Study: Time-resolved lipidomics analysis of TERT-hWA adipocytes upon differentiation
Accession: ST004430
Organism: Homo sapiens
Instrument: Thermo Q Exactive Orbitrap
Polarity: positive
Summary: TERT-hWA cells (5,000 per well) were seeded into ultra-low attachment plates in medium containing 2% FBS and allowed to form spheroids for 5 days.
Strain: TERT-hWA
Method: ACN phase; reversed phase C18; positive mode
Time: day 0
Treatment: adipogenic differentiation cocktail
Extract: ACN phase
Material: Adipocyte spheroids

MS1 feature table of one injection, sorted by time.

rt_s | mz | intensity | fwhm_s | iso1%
609 | 294.264 | 3.2e4 | 16 | -
609 | 516.426 | 3.2e4 | 19 | -
612 | 283.152 | 4.6e4 | 276 | -
612 | 258.170 | 4.2e4 | 468 | -
612 | 420.260 | 3.9e4 | 222 | -
612 | 276.181 | 3.7e4 | 97 | -
614 | 273.139 | 3.7e4 | 27 | -
614 | 776.807 | 3.4e4 | 13 | -
617 | 301.901 | 5.4e4 | 409 | -
620 | 716.523 | 1.2e5 | 35 | 43
620 | 774.544 | 8.8e4 | 19 | -
620 | 770.510 | 5.8e4 | 11 | -
620 | 286.907 | 5.6e4 | 420 | -
620 | 541.451 | 5.1e4 | 65 | -
620 | 576.499 | 4.3e4 | 13 | -
620 | 281.165 | 3.8e4 | 51 | -
620 | 385.235 | 3.8e4 | 16 | -
620 | 406.244 | 3.2e4 | 25 | -
622 | 453.326 | 1.1e5 | 1903 | -
622 | 313.162 | 7.2e4 | 191 | -
622 | 285.131 | 5.7e4 | 287 | -
622 | 762.819 | 3.3e4 | 22 | -
625 | 832.585 | 1.4e5 | 30 | 42
625 | 874.553 | 9.0e4 | 22 | -
625 | 531.441 | 7.7e4 | 41 | -
625 | 840.573 | 6.2e4 | 16 | -
625 | 778.571 | 6.1e4 | 14 | -
628 | 685.551 | 1.4e5 | 62 | 58
628 | 877.576 | 1.1e5 | 19 | 104
628 | 895.548 | 9.7e4 | 24 | -
628 | 1186.391 | 6.4e4 | 14 | -
628 | 364.234 | 5.8e4 | 349 | -
628 | 299.147 | 5.5e4 | 276 | -
628 | 765.567 | 5.5e4 | 16 | -
628 | 823.601 | 4.3e4 | 27 | -
628 | 557.445 | 4.0e4 | 86 | -
631 | 736.606 | 1.5e5 | 16 | 47
631 | 901.541 | 1.4e5 | 22 | 52
631 | 859.561 | 1.1e5 | 14 | -
631 | 912.068 | 9.1e4 | 16 | -
631 | 844.079 | 9.1e4 | 11 | -
631 | 393.288 | 7.6e4 | 111 | -
631 | 562.542 | 7.4e4 | 14 | -
631 | 836.542 | 7.3e4 | 19 | -
631 | 734.218 | 7.1e4 | 22 | -
631 | 945.563 | 6.8e4 | 14 | -
631 | 322.223 | 6.3e4 | 466 | -
631 | 705.237 | 6.3e4 | 22 | -
631 | 917.526 | 4.9e4 | 11 | -
631 | 898.555 | 4.8e4 | 14 | -
631 | 1183.519 | 4.8e4 | 19 | -
631 | 1105.504 | 4.5e4 | 14 | -
633 | 842.578 | 1.6e5 | 22 | -
633 | 753.502 | 1.6e5 | 24 | 40
633 | 764.101 | 1.3e5 | 14 | -
633 | 969.530 | 1.1e5 | 24 | 50
633 | 736.527 | 1.1e5 | 19 | -
633 | 873.568 | 1.0e5 | 19 | -
633 | 753.745 | 9.8e4 | 27 | -
633 | 490.426 | 8.8e4 | 16 | -
633 | 778.072 | 8.4e4 | 16 | -
633 | 791.078 | 7.5e4 | 16 | -
633 | 773.219 | 6.9e4 | 22 | -
633 | 546.486 | 6.8e4 | 11 | -
633 | 739.229 | 6.1e4 | 27 | -
636 | 513.371 | 1.4e5 | 16 | -
636 | 492.442 | 1.1e5 | 16 | -
636 | 1115.531 | 9.8e4 | 24 | -
636 | 743.539 | 7.9e4 | 41 | -
636 | 1037.517 | 6.3e4 | 25 | -
636 | 768.206 | 4.8e4 | 19 | -
639 | 710.560 | 1.2e5 | 11 | -
639 | 822.604 | 8.1e4 | 38 | -
639 | 553.422 | 6.7e4 | 33 | -
639 | 319.224 | 5.4e4 | 134 | -
639 | 253.216 | 4.7e4 | 258 | -
641 | 774.255 | 1.2e5 | 11 | -
641 | 576.498 | 8.1e4 | 11 | -
641 | 794.507 | 6.2e4 | 19 | -
641 | 411.172 | 5.1e4 | 27 | -
641 | 479.393 | 4.7e4 | 14 | -
644 | 772.529 | 1.5e5 | 22 | 45
644 | 834.523 | 1.3e5 | 16 | -
644 | 768.490 | 1.1e5 | 14 | -
644 | 749.581 | 5.3e4 | 16 | -
644 | 310.913 | 4.0e4 | 30 | -
647 | 798.600 | 1.6e5 | 57 | 49
647 | 716.559 | 9.7e4 | 41 | -
647 | 767.627 | 7.7e4 | 22 | -
650 | 753.423 | 1.4e5 | 13 | -
650 | 745.493 | 1.4e5 | 8 | -
650 | 824.522 | 1.2e5 | 13 | -
650 | 777.566 | 1.1e5 | 19 | -
650 | 856.507 | 6.7e4 | 22 | -
650 | 546.343 | 4.3e4 | 68 | -
650 | 340.930 | 3.8e4 | 22 | -
652 | 835.523 | 9.0e4 | 13 | -
652 | 580.494 | 8.5e4 | 16 | -
652 | 270.316 | 4.5e4 | 22 | -
652 | 557.445 | 4.5e4 | 40 | -
652 | 327.178 | 3.7e4 | 24 | -
655 | 585.450 | 1.0e5 | 22 | 56
655 | 288.922 | 3.8e4 | 27 | -
658 | 608.525 | 9.4e4 | 27 | -
658 | 562.818 | 6.2e4 | 289 | -
658 | 692.559 | 6.1e4 | 27 | -
658 | 489.395 | 5.0e4 | 16 | -
658 | 514.876 | 4.3e4 | 51 | -
658 | 684.804 | 3.8e4 | 19 | -
660 | 700.529 | 6.1e4 | 19 | -
660 | 668.619 | 5.7e4 | 24 | -
660 | 906.827 | 5.3e4 | 22 | -
666 | 793.557 | 7.3e4 | 11 | -
666 | 296.243 | 4.9e4 | 19 | -
666 | 301.900 | 4.3e4 | 16 | -
669 | 328.321 | 5.3e4 | 399 | -
669 | 281.165 | 4.0e4 | 38 | -
671 | 312.253 | 5.0e4 | 185 | -
671 | 541.451 | 4.2e4 | 38 | -
674 | 718.574 | 1.2e5 | 35 | 42
674 | 786.677 | 8.7e4 | 13 | 57
674 | 518.516 | 6.7e4 | 19 | -
674 | 944.560 | 6.2e4 | 29 | -
674 | 576.556 | 5.2e4 | 13 | -
674 | 260.149 | 4.9e4 | 41 | -
674 | 414.313 | 4.8e4 | 51 | -
674 | 352.233 | 4.8e4 | 161 | -
674 | 342.300 | 4.5e4 | 27 | -
674 | 300.254 | 4.3e4 | 142 | -
674 | 627.217 | 3.8e4 | 45 | -
674 | 276.181 | 3.8e4 | 13 | -
677 | 560.472 | 1.1e5 | 13 | -
677 | 719.607 | 1.1e5 | 24 | -
677 | 760.643 | 9.2e4 | 29 | -
677 | 773.530 | 4.9e4 | 13 | -
677 | 866.539 | 4.1e4 | 11 | -
679 | 576.476 | 1.3e5 | 13 | -
679 | 798.541 | 1.1e5 | 27 | 52
679 | 786.526 | 7.7e4 | 32 | -
679 | 726.544 | 7.0e4 | 19 | -
679 | 840.526 | 6.8e4 | 19 | -
679 | 986.530 | 5.7e4 | 24 | -
679 | 336.238 | 5.2e4 | 86 | -
679 | 348.238 | 4.2e4 | 30 | -
682 | 918.543 | 1.1e5 | 27 | 42
682 | 783.071 | 7.2e4 | 13 | -
682 | 788.519 | 6.8e4 | 11 | -
682 | 900.573 | 6.4e4 | 16 | -
682 | 760.678 | 5.5e4 | 21 | -
682 | 284.186 | 4.4e4 | 142 | -
682 | 271.227 | 4.3e4 | 40 | -
682 | 326.269 | 3.4e4 | 22 | -
685 | 740.521 | 1.4e5 | 16 | -
685 | 688.524 | 5.2e4 | 35 | -
685 | 296.244 | 4.8e4 | 53 | -
685 | 415.186 | 4.2e4 | 110 | -
687 | 462.147 | 6.7e4 | 175 | -
687 | 762.502 | 6.3e4 | 11 | -
687 | 444.287 | 3.8e4 | 27 | -
687 | 452.337 | 3.7e4 | 46 | -
690 | 812.517 | 1.2e5 | 11 | -
690 | 824.535 | 7.8e4 | 21 | -
690 | 360.238 | 4.5e4 | 21 | -
690 | 409.272 | 4.1e4 | 43 | -
690 | 265.143 | 4.1e4 | 29 | -
690 | 480.353 | 4.0e4 | 32 | -
693 | 373.140 | 5.0e4 | 185 | -
693 | 408.311 | 4.0e4 | 21 | -
693 | 443.335 | 3.9e4 | 27 | -
695 | 360.311 | 4.8e4 | 37 | -
695 | 390.249 | 4.3e4 | 70 | -
695 | 373.070 | 3.7e4 | 24 | -
698 | 738.624 | 6.3e4 | 13 | -
698 | 809.650 | 4.0e4 | 16 | -
701 | 750.558 | 5.7e4 | 43 | -
701 | 330.170 | 4.0e4 | 13 | -
701 | 343.173 | 4.0e4 | 35 | -
701 | 309.284 | 3.3e4 | 16 | -
701 | 320.243 | 3.3e4 | 16 | -
706 | 334.223 | 6.8e4 | 1114 | -
709 | 276.181 | 4.2e4 | 67 | -
709 | 839.637 | 4.1e4 | 16 | -
709 | 344.035 | 3.8e4 | 24 | -
711 | 399.251 | 3.7e4 | 37 | -
714 | 562.516 | 1.0e5 | 11 | -
714 | 949.795 | 8.4e4 | 16 | -
717 | 596.610 | 1.1e5 | 16 | -
717 | 572.848 | 7.4e4 | 388 | -
717 | 640.835 | 5.3e4 | 275 | -
717 | 286.274 | 4.4e4 | 174 | -
717 | 400.234 | 4.3e4 | 53 | -
717 | 630.806 | 4.2e4 | 27 | -
717 | 698.792 | 3.7e4 | 27 | -
717 | 406.329 | 3.7e4 | 32 | -
719 | 708.821 | 5.3e4 | 211 | -
719 | 288.922 | 3.5e4 | 27 | -
722 | 712.235 | 1.5e5 | 13 | 60
722 | 532.531 | 7.9e4 | 21 | -
722 | 766.576 | 4.9e4 | 32 | -
722 | 557.446 | 4.2e4 | 67 | -
